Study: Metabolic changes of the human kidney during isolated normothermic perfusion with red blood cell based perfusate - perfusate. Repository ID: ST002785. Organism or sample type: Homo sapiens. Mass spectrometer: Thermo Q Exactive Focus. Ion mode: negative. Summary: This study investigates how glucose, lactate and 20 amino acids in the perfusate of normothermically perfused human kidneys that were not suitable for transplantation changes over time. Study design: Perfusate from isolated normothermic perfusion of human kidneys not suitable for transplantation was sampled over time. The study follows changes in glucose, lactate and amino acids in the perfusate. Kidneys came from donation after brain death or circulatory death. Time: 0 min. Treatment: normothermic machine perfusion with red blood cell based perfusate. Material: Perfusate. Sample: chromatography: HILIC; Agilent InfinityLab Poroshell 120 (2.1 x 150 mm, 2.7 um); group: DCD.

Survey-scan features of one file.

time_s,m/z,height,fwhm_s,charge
934,174.900,5.1e4,46,-
934,148.973,3.3e4,57,-
935,348.104,1.1e5,46,-
936,125.900,3.7e4,5,-
937,140.986,7.8e4,97,-
938,78.959,1.3e5,5,-
938,119.069,5.5e4,3,-
938,114.936,3.2e4,52,-
939,136.991,5.3e4,5,-
939,125.900,3.6e4,7,-
940,78.958,1.8e5,9,-
941,101.024,1.3e5,352,-
941,118.999,4.4e4,2,-
941,125.900,3.8e4,7,-
943,98.967,4.5e4,70,-
943,196.904,3.1e4,8,-
944,131.071,6.1e4,117,-
944,119.069,5.4e4,6,-
944,175.018,1.9e5,20,-
945,174.894,1.7e5,5,-
945,174.907,3.7e4,5,-
949,125.900,3.1e4,6,-
949,113.024,3.1e4,33,-
951,96.977,9.0e4,63,-
951,174.895,1.7e5,19,-
951,76.970,6.1e4,4,-
952,78.958,1.7e5,9,-
952,119.070,5.3e4,9,-
954,115.007,2.2e5,2,-
954,125.900,3.7e4,3,-
955,174.907,3.8e4,11,-
955,78.958,1.7e5,5,-
956,76.970,6.0e4,5,-
956,115.007,2.1e5,10,1
958,111.009,7.9e4,82,-
958,196.903,3.6e4,15,-
959,175.017,1.4e5,8,-
960,140.121,6.0e4,20,-
961,131.083,1.6e5,31,-
962,78.958,1.9e5,3,-
